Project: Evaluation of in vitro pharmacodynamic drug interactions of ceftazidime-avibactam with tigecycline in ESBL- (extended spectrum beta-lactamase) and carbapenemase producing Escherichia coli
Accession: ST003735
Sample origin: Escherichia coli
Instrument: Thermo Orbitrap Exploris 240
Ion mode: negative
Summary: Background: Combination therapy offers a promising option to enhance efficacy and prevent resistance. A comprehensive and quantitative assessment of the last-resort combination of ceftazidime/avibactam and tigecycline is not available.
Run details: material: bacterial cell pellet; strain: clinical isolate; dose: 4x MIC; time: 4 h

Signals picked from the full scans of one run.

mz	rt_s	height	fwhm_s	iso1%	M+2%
278.0188	662	1.3e5	86	-	-
276.0233	663	3.3e5	84	-	-
61.0182	663	1.9e6	2	-	-
73.0296	665	3.8e5	4	-	-
83.0252	665	3.5e5	5	-	-
61.0183	666	1.8e6	2	-	-
136.8921	666	1.4e5	4	-	-
106.0412	667	1.5e5	3	-	-
179.0384	667	1.5e5	22	-	-
61.0182	667	1.9e6	4	-	-
61.0182	670	1.9e6	3	-	-
134.8951	670	4.9e5	3	-	-
142.0204	670	2.3e5	51	-	-
116.9287	672	5.2e5	33	-	-
313.9313	672	6.9e4	40	-	-
160.0826	672	8.0e5	11	-	-
432.0442	673	8.1e4	6	-	-
61.0182	673	2.2e6	7	-	-
268.0863	673	2.5e5	6	12	-
410.0622	673	1.2e5	12	18	-
73.0296	674	4.5e5	5	-	-
391.0549	674	7.8e4	8	-	-
134.8949	675	9.3e5	4	-	-
673.0987	675	7.3e4	7	23	-
328.0588	675	1.3e6	9	10	4
344.0329	675	3.7e5	8	-	-
635.1422	675	2.5e5	8	32	-
675.1212	675	1.4e5	7	35	-
106.0412	675	1.4e5	3	-	-
133.0144	675	9.3e4	8	-	-
76.5199	675	8.7e4	6	-	-
406.0025	676	3.8e5	4	13	9
653.1394	676	3.7e5	6	26	-
307.0747	676	3.5e5	5	-	-
272.0890	676	2.8e5	5	12	-
613.1602	676	2.6e5	4	20	-
288.0663	676	1.2e5	5	-	-
657.1245	676	1.1e5	8	27	-
332.1468	676	8.6e4	4	-	-
187.0250	676	7.8e4	4	-	-
697.1034	676	6.9e4	9	35	-
245.1145	677	1.0e6	4	12	-
155.0020	677	5.3e5	14	-	-
428.0595	677	3.0e5	9	14	-
347.0532	677	1.0e5	6	-	-
350.0410	677	8.8e4	13	-	-
444.0334	677	7.0e4	9	-	-
116.9287	677	4.3e5	3	-	-
179.0383	677	1.5e5	16	9	-
61.0182	678	2.3e6	6	-	-
194.9061	679	1.3e6	11	-	-
160.0825	679	6.8e5	11	-	-
167.8778	680	8.0e5	5	-	-
169.8774	680	7.5e5	5	-	-
158.9120	680	3.3e5	5	-	-
160.9117	680	3.0e5	5	-	-
169.8749	680	2.2e5	5	-	-
171.8745	680	2.2e5	5	-	-
208.9348	680	1.6e5	9	-	-
235.9538	680	7.9e4	24	-	-
127.0015	680	2.9e5	78	-	-
272.8834	680	1.7e5	9	-	-
146.9661	682	1.3e6	7	-	-
123.9023	682	1.6e5	242	-	-
245.0601	682	1.3e5	6	-	-
313.9313	682	7.5e4	8	-	-
250.9817	683	9.7e4	8	-	-
156.9911	684	5.3e5	30	-	-
158.9393	685	3.8e5	17	-	-
744.1047	685	2.3e5	7	30	8
177.0406	686	7.8e4	7	-	-
760.0785	686	7.6e4	6	38	-
89.0245	687	3.7e5	66	-	-
150.0595	687	3.1e5	2	-	-
662.6032	687	3.0e5	5	12	-
73.5677	687	2.7e5	5	-	-
406.0024	687	1.0e5	5	-	-
684.0835	687	8.6e4	6	29	-
601.0782	687	7.5e4	3	46	-
73.0296	688	4.5e5	10	-	-
814.1713	688	1.1e5	6	26	-
176.8436	688	9.2e4	37	-	-
61.0182	689	2.2e6	12	-	-
106.0696	689	4.1e5	3	-	-
133.0144	689	2.4e5	16	6	-
809.1547	689	1.0e5	6	32	-
836.1534	689	7.3e4	6	27	-
403.5563	690	6.0e5	7	28	-
191.0199	690	2.6e5	6	9	-
205.9949	690	1.6e5	6	-	-
100.9337	690	1.3e5	11	-	-
165.9603	690	7.1e4	7	-	-
306.0404	690	6.9e4	7	-	-
187.9843	690	8.7e5	6	-	-
250.9881	690	7.9e5	7	-	-
133.0523	690	7.8e5	4	-	-
150.0595	690	7.8e5	5	-	-
245.9713	690	6.1e5	6	3	3
183.9709	690	5.7e5	7	5	3
128.0355	690	3.6e5	6	8	-
217.0832	690	2.4e5	6	10	-
168.0280	690	2.2e5	7	-	-
102.0562	690	2.1e5	6	-	-
336.0721	690	1.4e5	4	-	-
169.9738	690	1.1e5	7	-	-
201.9815	690	1.1e5	6	-	-
232.9776	690	9.0e4	7	-	-
251.9883	690	9.0e4	6	-	-
188.9845	690	8.9e4	6	-	-
320.0980	691	6.5e5	4	8	-
325.1148	691	4.2e5	4	-	-
173.0447	691	3.3e5	7	-	-
342.0801	691	2.2e5	4	-	-
315.0813	691	2.1e5	4	13	-
347.0970	691	1.6e5	5	-	-
152.0598	691	1.3e5	6	-	-
233.0659	691	1.1e5	7	-	-
364.0623	691	9.7e4	5	-	-
218.9424	691	9.7e4	11	-	-
341.0889	691	9.0e4	4	-	-
380.0362	691	8.7e4	5	-	-
363.0709	691	8.5e4	4	-	-
228.0491	691	7.7e4	6	-	-
369.0790	691	7.1e4	5	-	-
358.0541	692	1.2e5	5	-	-
337.0633	692	8.7e4	4	-	-
236.0404	692	2.4e5	10	-	-
231.0236	692	1.6e5	10	-	-
475.2348	692	1.3e5	6	20	-
102.0383	692	9.5e4	14	-	-
245.1144	693	3.5e5	9	12	-
98.0249	693	9.2e4	17	-	-
133.9919	693	8.5e4	34	-	-
310.0958	693	2.1e5	4	-	-
305.0790	693	1.5e5	4	-	-
103.0038	693	9.4e4	21	-	-
163.0403	694	1.9e5	6	-	-
91.0554	694	7.0e4	6	-	-
73.0296	695	4.5e5	8	-	-
132.9004	695	1.0e5	21	-	-
237.9531	695	9.8e4	22	-	-
178.8432	695	8.2e4	40	-	-
181.0508	695	7.5e4	6	-	-
161.9138	695	7.4e4	11	-	-
260.0077	695	7.3e4	12	-	-
134.8948	695	2.1e6	22	-	-
165.0195	695	4.0e5	23	-	-
135.0405	695	3.0e5	7	-	-
179.0383	695	1.3e5	6	-	-
304.9793	695	1.1e5	21	16	-
180.9910	695	1.0e5	6	-	-
145.9827	695	8.2e4	6	-	-
132.0304	696	1.5e6	8	4	-
136.8918	696	6.7e5	19	-	-
236.9530	696	6.1e5	25	-	-
295.0767	696	5.7e5	7	-	-
195.9060	696	3.4e5	19	10	-
91.0506	696	2.8e5	8	-	-
235.9691	696	2.2e5	5	-	-
271.0937	696	1.6e5	9	15	-
61.0182	697	2.3e6	13	-	-
155.0019	697	5.3e5	30	-	-
83.0252	697	5.0e5	63	-	-
106.0412	697	3.0e5	3	-	-
291.0633	697	2.0e5	6	-	-
251.9848	697	1.5e5	14	-	-
121.0297	697	1.3e5	69	-	-
91.0303	697	1.0e5	19	-	-
311.0507	697	9.8e4	7	-	-
137.8920	697	9.4e4	12	-	-
218.0469	697	9.3e4	9	-	-
317.0587	697	8.7e4	7	-	-
61.0182	698	1.9e6	5	-	-
221.0214	698	4.8e5	11	-	-
274.1046	698	1.1e5	8	13	-
240.0289	698	1.1e5	13	-	-
217.0078	698	7.0e4	11	-	-
256.0028	698	6.9e4	13	-	-
192.9116	700	1.1e5	21	-	-
231.0988	702	1.6e6	3	-	-
243.0625	703	2.7e5	6	13	-
345.0110	703	8.1e4	7	-	-
116.9287	704	6.8e5	19	-	-
232.1022	704	1.7e5	5	-	-
239.0676	704	1.2e5	6	13	-
117.9289	704	8.3e4	23	-	-
279.0601	705	1.2e5	6	-	-
326.0919	706	1.3e5	9	13	-
210.9319	706	8.4e4	16	-	-
73.0296	708	4.1e5	5	-	-
117.0195	709	9.4e5	2	-	-
188.0567	709	1.5e5	8	-	-
61.0182	711	1.9e6	3	-	-
73.0296	711	7.6e5	3	-	-
232.9249	711	7.3e4	13	-	-
172.9581	712	2.3e5	16	-	-
196.9945	712	8.2e4	19	-	-
91.0303	712	7.6e4	28	-	-
174.0410	713	3.0e5	6	7	-
146.9661	713	1.9e6	15	-	-
145.0508	713	1.1e5	9	-	-
61.0182	715	2.0e6	6	-	-
236.9785	716	8.5e4	11	-	-
136.0438	717	2.9e5	14	-	-
221.0045	718	1.2e5	11	-	-
60.0172	718	7.3e4	5	-	-
117.0219	718	5.1e5	9	-	-
99.0089	719	1.1e6	3	6	-
316.9659	719	1.6e5	7	-	-
294.9840	719	1.5e5	6	-	-
171.0066	719	1.1e5	7	-	-
201.9971	720	1.2e6	7	5	2
257.0281	720	9.5e5	5	8	2
216.9448	720	6.8e5	7	5	2
279.0100	720	2.3e5	6	13	9
273.0020	720	2.2e5	5	-	-
300.9919	720	2.0e5	7	10	-
199.0226	720	1.8e5	7	-	-
397.0371	720	1.0e5	4	-	-
217.9449	720	8.3e4	7	19	-
214.9876	720	8.3e4	7	-	-
61.0181	721	2.1e6	3	-	-
61.0182	722	2.2e6	4	-	-
117.0231	722	2.5e5	6	-	-
117.0240	722	8.5e4	7	-	-
229.0120	723	2.4e5	5	-	-
401.0164	723	1.2e5	9	16	-
145.0145	725	9.1e4	6	-	-
61.0182	726	2.0e6	6	-	-
628.0562	726	1.1e5	6	23	-
73.0296	727	6.6e5	20	-	-
606.0745	727	6.0e5	6	18	5
156.9911	727	4.5e5	14	-	-
302.5339	727	9.4e4	6	-	-
106.0412	728	2.3e5	2	-	-
61.0182	730	1.9e6	3	-	-
131.0352	730	2.6e5	9	7	-
156.9911	731	4.4e5	14	-	-
306.0500	732	2.0e5	7	-	-
243.0988	732	1.7e5	6	10	-
61.0182	732	1.9e6	3	-	-
146.9661	732	1.8e6	24	-	-
116.9726	732	8.1e4	21	-	-
232.9249	733	7.6e4	24	-	-
61.0182	735	2.0e6	3	-	-
172.9581	736	2.8e5	23	-	-
247.0938	736	1.1e5	6	9	-
196.9945	737	1.1e5	23	-	-
83.0252	738	5.3e5	12	-	-
106.0412	738	4.1e5	3	-	-
65.0146	738	2.7e5	104	-	-
119.9472	738	1.1e5	24	-	-
61.0182	742	2.0e6	8	-	-
393.5422	742	3.3e5	8	25	-
766.1076	742	1.9e5	8	25	-
250.9818	742	1.6e5	24	-	-
562.0483	742	1.5e5	5	20	-
210.9319	742	1.0e5	25	-	-
134.8663	742	7.1e4	25	-	-
383.0529	742	1.0e6	8	-	-
208.9348	742	2.6e5	24	-	-
147.0301	742	2.5e5	5	-	-
134.8650	742	1.3e5	27	-	-
229.0832	742	1.3e5	6	13	-
383.5486	742	1.0e5	9	17	-
116.9287	743	5.3e5	34	-	-
106.0412	743	1.9e5	4	-	-
401.5292	743	1.0e5	8	14	-
273.1207	743	4.3e5	5	11	-
255.1101	743	8.5e4	5	-	-
788.0898	743	7.1e4	8	-	-
132.8680	744	2.2e5	30	-	-
286.9122	744	8.8e4	24	-	-
61.0182	745	1.9e6	3	-	-
61.9890	745	1.3e5	4	-	-
278.0007	745	1.2e5	24	-	-
96.9697	745	1.2e6	2	-	-
136.8921	745	3.0e5	3	-	-
78.9591	745	1.7e5	3	-	-
235.9538	745	1.5e5	23	-	-
313.9312	745	1.4e5	24	-	-
134.8948	746	8.6e5	11	-	-
147.0301	746	4.4e5	4	6	-
314.9307	746	7.0e4	28	-	-
272.8834	747	1.1e6	3	-	-
195.9060	747	7.6e5	3	9	-
236.9530	747	6.1e5	24	4	2
192.9116	747	2.4e5	3	-	-
273.8832	747	2.2e5	3	-	-
350.8611	747	1.3e5	3	34	-
333.0036	747	8.3e4	3	-	-
274.8725	748	6.0e5	11	-	-
352.8503	748	1.3e5	5	-	-
234.9139	748	9.4e4	18	-	-
275.8723	748	9.1e4	11	16	-
61.0181	749	2.0e6	6	-	-
174.9472	749	6.6e5	13	-	-
182.9971	749	2.5e5	14	5	-
198.8934	749	2.5e5	8	6	-
231.0624	749	8.7e4	5	-	-
78.9591	750	1.5e6	11	-	-
197.8952	750	9.9e5	9	13	2
194.9007	750	4.8e5	8	-	-
236.9029	750	1.7e5	9	-	-
198.9181	750	1.5e5	13	-	-
334.8801	750	1.5e5	6	-	-
296.8203	750	1.3e5	7	27	-
329.0759	750	1.1e5	4	-	-
207.9923	750	1.0e5	10	-	-
450.8388	750	8.5e4	13	-	-
196.8892	750	8.1e4	8	-	-
196.8905	750	7.8e4	6	-	-
61.0182	750	2.1e6	6	-	-
176.9362	750	2.0e6	8	-	-
178.8845	750	9.4e5	9	-	-
292.9237	750	4.7e5	6	-	-
314.9057	750	4.1e5	11	-	-
254.9135	750	4.1e5	9	-	-
231.0988	750	3.4e5	6	11	-
412.8830	750	2.7e5	8	-	-
106.0412	750	2.7e5	2	-	-
178.9730	750	2.5e5	16	-	-
213.0883	750	1.7e5	6	-	-
330.8797	750	1.4e5	11	-	-
278.9498	750	1.3e5	8	-	-
314.8804	750	1.2e5	10	-	-
428.8567	750	1.1e5	8	-	-
548.8155	750	1.0e5	8	-	-
179.8847	750	9.9e4	10	11	-
158.9256	750	9.1e4	7	-	-
232.9026	751	1.2e5	14	-	-
216.9287	752	3.5e5	13	-	-
434.8648	752	1.3e5	12	-	-
184.9859	752	1.0e5	9	-	-
532.8414	752	8.5e4	11	-	-
354.8391	752	6.9e4	8	-	-
73.0296	753	4.5e5	7	-	-
166.9753	753	1.0e5	6	-	-
198.9835	753	9.3e4	11	-	-
336.8878	753	1.3e5	14	-	-
152.9866	755	4.1e5	11	-	-
352.8619	755	9.3e4	14	-	-
252.9245	756	1.0e5	16	-	-
196.9048	757	6.9e4	9	-	-
116.9287	758	3.9e5	5	-	-
89.0245	758	3.3e5	16	-	-
350.8612	758	1.3e5	7	26	-
272.8834	758	1.0e6	8	-	-
217.0832	758	1.8e5	5	12	-
192.9117	759	2.4e5	11	-	-
273.8833	759	2.0e5	8	16	-
196.9025	759	1.1e5	9	-	-
83.0252	760	6.1e5	76	-	-
155.0020	760	5.7e5	40	-	-
106.0412	760	4.6e5	2	-	-
65.0146	760	3.1e5	44	-	-
91.0303	760	1.1e5	91	-	-
274.8803	760	7.1e4	8	-	-
62.7837	761	3.1e5	2	-	-
191.0200	762	1.2e6	19	-	-
195.9061	762	7.5e5	10	-	-
205.0356	762	1.9e5	11	11	-
706.9885	762	8.9e4	5	-	-
431.1790	762	7.2e4	7	16	-
61.0182	762	2.1e6	4	-	-
62.7838	762	4.9e5	3	-	-
685.0066	762	1.7e5	5	20	9
179.0384	762	1.7e5	85	-	-
133.9919	762	1.3e5	19	-	-
134.8948	763	7.1e5	3	-	-
73.0296	763	4.5e5	5	-	-
587.0300	763	4.4e5	5	19	5
603.0038	763	1.6e5	6	17	-
237.9531	763	9.1e4	11	20	-
545.9813	763	7.8e4	9	-	-
133.0145	763	4.2e5	14	-	-
165.0196	763	3.4e5	17	-	-
168.9815	763	2.6e5	6	-	-
448.0048	763	1.2e5	9	16	-
192.0234	763	8.6e4	11	-	-
356.1041	763	7.6e4	23	-	-
134.8949	764	7.1e5	6	-	-
61.0182	765	2.2e6	4	-	-
618.0856	765	4.5e5	5	20	6
259.0226	765	1.1e5	7	-	-
96.9697	766	2.0e6	12	-	-
322.0449	767	4.6e5	6	11	2
124.0197	768	1.5e5	3	-	-
73.0296	769	4.5e5	9	-	-
133.0145	769	2.9e5	32	-	-
366.9903	769	1.4e5	12	-	-
246.0277	770	2.1e5	12	-	-
124.0198	770	1.7e5	8	-	-
248.0303	770	7.4e4	11	-	-
269.0129	771	2.4e5	15	-	-
61.0182	772	1.9e6	3	-	-
134.8949	772	4.6e5	3	-	-
219.0625	772	3.0e5	5	7	-
233.0781	772	5.1e5	11	9	-
246.0338	772	8.2e4	11	-	-
